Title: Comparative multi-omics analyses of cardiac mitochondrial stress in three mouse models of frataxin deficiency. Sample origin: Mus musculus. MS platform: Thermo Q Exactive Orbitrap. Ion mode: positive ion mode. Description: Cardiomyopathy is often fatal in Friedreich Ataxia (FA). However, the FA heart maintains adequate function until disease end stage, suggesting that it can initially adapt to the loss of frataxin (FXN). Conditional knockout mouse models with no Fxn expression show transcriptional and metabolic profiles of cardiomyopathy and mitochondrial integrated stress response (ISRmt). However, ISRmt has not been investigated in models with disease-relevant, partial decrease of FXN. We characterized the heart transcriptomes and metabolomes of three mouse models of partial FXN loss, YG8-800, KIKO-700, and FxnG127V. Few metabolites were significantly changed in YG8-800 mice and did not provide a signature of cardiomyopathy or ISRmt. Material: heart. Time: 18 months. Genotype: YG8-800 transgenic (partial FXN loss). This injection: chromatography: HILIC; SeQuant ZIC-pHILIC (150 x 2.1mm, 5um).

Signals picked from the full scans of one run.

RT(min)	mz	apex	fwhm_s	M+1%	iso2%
12.66	137.046	5.3e5	10	6	-
12.70	324.059	8.2e5	11	9	-
12.74	278.063	6.0e5	19	6	-
12.76	416.860	5.4e5	15	5	-
12.79	81.045	7.9e5	312	-	-
12.79	133.074	5.7e5	6	-	-
12.79	160.133	4.8e5	7	-	-
12.79	229.154	4.7e5	6	12	-
12.81	132.077	6.3e7	6	4	-
12.81	147.076	6.0e6	9	6	1
12.81	126.022	3.1e6	7	2	5
12.81	118.086	2.6e6	172	6	-
12.81	162.112	2.6e6	6	8	-
12.81	130.050	2.2e6	9	6	-
12.81	148.060	1.9e6	10	5	-
12.81	114.066	1.4e6	211	-	-
12.81	204.123	1.1e6	7	-	-
12.81	171.149	1.1e6	38	-	-
12.81	144.982	5.3e5	45	4	40
12.85	283.018	9.7e5	19	8	2
12.87	203.150	9.0e5	24	-	-
12.91	243.026	1.1e6	16	6	-
12.93	261.037	1.3e6	15	7	2
13.10	83.060	2.0e6	27	-	-
13.28	123.055	4.5e6	64	-	-
13.32	255.097	4.4e6	32	12	-
13.34	171.149	9.0e5	11	-	-
13.36	364.064	1.7e6	13	10	2
13.36	283.018	6.8e5	13	8	-
13.40	83.060	2.3e6	46	-	-
13.40	584.088	5.4e5	13	17	5
13.42	278.063	1.6e6	11	6	2
13.42	261.036	1.3e6	13	7	2
13.42	225.015	8.3e5	13	7	-
13.42	243.026	8.1e5	13	7	-
13.42	127.039	6.1e5	13	7	-
13.49	508.002	9.6e6	16	11	3
13.49	570.998	4.7e5	15	23	16
13.51	212.095	1.4e7	41	7	5
13.51	189.159	4.2e6	15	9	-
13.51	171.149	9.4e5	13	-	-
13.51	179.128	9.2e5	20	19	-
13.51	194.084	6.3e5	44	-	-
13.51	525.029	4.8e5	15	13	3
13.53	357.249	2.7e6	20	17	2
13.55	83.060	1.9e6	5	-	-
13.55	529.986	6.1e5	27	13	4
13.59	744.082	7.3e5	13	24	8
13.61	405.009	4.5e5	24	11	-
13.64	422.035	8.4e5	15	10	3
13.66	247.093	2.5e6	51	-	-
13.89	191.139	1.7e6	12	9	2
13.89	635.141	4.9e5	16	26	10
13.91	613.158	4.1e6	13	25	10
13.94	104.070	1.4e6	124	-	-
13.98	171.149	9.3e5	16	-	-
14.16	171.149	9.2e5	7	-	-
14.18	171.113	1.0e6	9	-	-
14.20	133.097	4.7e5	8	-	-
14.22	161.128	6.5e5	7	-	-
14.25	171.149	9.1e5	25	-	-
14.25	189.134	4.9e5	19	-	-
14.25	116.070	4.6e5	21	6	-
14.31	667.082	4.7e5	15	22	7
14.33	161.128	1.6e6	7	8	-
14.40	171.113	9.9e5	13	-	-
14.42	291.082	4.9e5	11	10	-
14.58	171.113	1.0e6	11	-	-
14.60	368.041	1.9e6	13	9	4
14.60	390.022	4.1e5	13	11	4
14.65	171.149	9.1e5	8	-	-
14.69	444.031	5.6e5	19	11	3
14.76	171.113	1.1e6	13	-	-
14.85	246.181	6.8e6	19	12	1
14.91	171.113	9.6e5	5	-	-
14.94	132.077	2.0e6	9	-	-
15.02	236.998	4.9e5	15	7	-
15.09	123.055	2.0e6	25	-	-
15.09	104.070	1.2e6	34	-	-
15.20	171.113	9.7e5	11	-	-
15.27	171.113	9.4e5	14	-	-
15.33	234.077	4.3e5	205	8	5
15.35	147.113	2.0e7	14	0	-
15.35	148.116	1.3e6	14	3	-
15.35	358.200	9.2e5	12	15	4
15.35	130.159	8.6e5	388	-	-
15.38	130.086	4.1e6	14	7	-
15.38	128.070	4.3e5	31	6	-
15.44	175.119	2.0e6	7	-	-
15.58	104.070	1.0e6	94	-	-
15.58	171.113	9.5e5	17	-	-
15.71	123.055	1.9e6	51	-	-
15.80	130.097	9.8e5	24	5	-
15.80	197.101	5.6e5	20	7	-
15.82	175.119	3.1e7	21	7	-
15.82	171.149	9.8e5	84	-	-
15.82	176.116	4.3e5	21	5	-
15.84	83.060	1.4e6	148	-	-
15.95	127.098	7.9e5	25	-	-
15.97	114.091	9.6e5	235	-	-
16.11	136.062	1.7e6	24	-	-
16.11	171.113	9.3e5	24	-	-
16.49	123.055	1.9e6	102	-	-
16.63	118.086	2.1e6	64	-	-
16.63	136.062	1.5e6	62	-	-
17.30	171.149	9.0e5	66	-	-
17.66	118.086	1.9e6	31	-	-
17.68	171.149	9.0e5	23	-	-
17.95	171.149	8.7e5	12	-	-
17.97	128.953	8.1e5	74	-	-
17.97	186.034	5.9e5	150	-	-
17.97	227.060	5.1e5	145	-	-
18.04	165.051	8.4e5	16	3	17
18.04	206.077	4.1e5	10	3	15
18.06	136.062	1.8e6	19	-	-
18.11	247.093	1.1e6	18	11	-
18.13	132.077	1.2e6	29	4	-
18.40	171.149	6.4e5	22	-	-
18.43	162.034	5.3e5	15	-	-
18.50	144.982	8.3e5	18	4	45
18.57	114.091	1.7e6	38	-	-
18.57	186.034	1.4e6	23	6	1
18.57	171.149	6.4e5	13	-	-
18.57	162.034	6.2e5	12	5	-
18.59	163.133	1.0e6	267	8	-
18.65	181.028	5.0e5	28	7	-
18.68	197.001	2.1e6	9	5	-
18.68	155.974	2.0e6	9	4	-
18.68	173.985	4.6e5	9	-	-
18.76	117.066	1.9e6	10	-	-
18.76	196.004	4.3e5	28	-	-
18.78	124.087	1.6e7	4	7	-
18.78	123.079	7.3e5	5	-	-
18.86	136.062	6.3e6	14	-	-
18.95	199.001	1.7e6	22	6	38
18.95	102.055	6.8e5	33	-	-
18.95	85.076	5.5e5	26	-	-
18.95	130.050	5.2e5	26	-	-
18.95	154.977	4.2e5	21	-	-
18.97	117.066	3.4e6	14	4	-
18.97	113.071	2.8e6	22	6	3
18.97	98.071	2.4e6	25	4	-
18.97	114.066	2.3e6	24	4	15
18.97	140.082	2.2e6	22	6	-
18.97	101.071	2.1e6	22	5	-
18.97	156.077	1.7e6	19	5	4
18.97	126.066	1.6e6	20	5	-
18.97	103.050	1.3e6	21	-	-
18.97	102.066	1.2e6	22	-	-
18.97	137.082	1.2e6	20	5	12
18.97	129.066	1.2e6	20	6	-
18.97	99.055	1.2e6	24	5	5
18.97	128.082	1.1e6	20	4	-
18.97	123.055	1.1e6	22	-	-
18.97	144.077	1.1e6	20	6	9
18.97	142.061	1.1e6	20	6	18
18.97	74.060	1.0e6	26	-	-
18.97	87.055	1.0e6	24	-	-
18.97	130.061	1.0e6	19	-	-
18.97	83.060	9.9e5	24	-	-
18.97	138.066	9.7e5	20	5	6
18.97	131.081	9.6e5	19	-	-
18.97	75.055	9.3e5	22	-	-
18.97	73.076	9.1e5	25	-	-
18.97	112.087	9.0e5	22	5	-
18.97	152.082	8.5e5	22	7	-
18.97	122.071	8.4e5	20	-	-
18.97	141.066	8.2e5	20	7	7
18.97	133.061	8.2e5	16	-	-
18.97	116.082	7.8e5	20	-	-
18.97	125.071	7.5e5	21	-	-
18.97	170.092	7.5e5	20	-	-
18.97	115.050	7.5e5	19	-	-
18.97	153.077	7.5e5	22	-	-
18.97	157.975	7.3e5	19	-	-
18.97	155.093	7.2e5	20	-	-
18.97	141.077	6.8e5	22	-	-
18.97	143.081	6.6e5	20	-	-
18.97	114.055	6.6e5	22	-	-
18.97	118.086	6.5e5	25	-	-
18.97	100.050	6.4e5	22	-	-
18.97	147.076	6.4e5	20	-	-
18.97	145.061	6.3e5	19	-	-
18.97	140.002	6.2e5	25	-	-
18.97	168.077	6.1e5	20	-	-
18.97	172.071	6.0e5	14	-	-
18.97	111.055	6.0e5	24	-	-
18.97	119.081	5.7e5	17	-	-
18.97	158.092	5.7e5	20	-	-
18.97	159.076	5.6e5	16	-	-
18.97	127.086	5.5e5	20	-	-
18.97	103.086	5.5e5	24	-	-
18.97	167.093	5.2e5	22	-	-
18.97	84.056	5.2e5	24	-	-
18.97	118.061	5.1e5	20	-	-
18.97	127.050	5.0e5	20	-	-
18.97	118.050	4.8e5	20	-	-
18.97	171.087	4.7e5	20	-	-
18.97	154.097	4.7e5	22	-	-
18.97	112.050	4.7e5	20	-	-
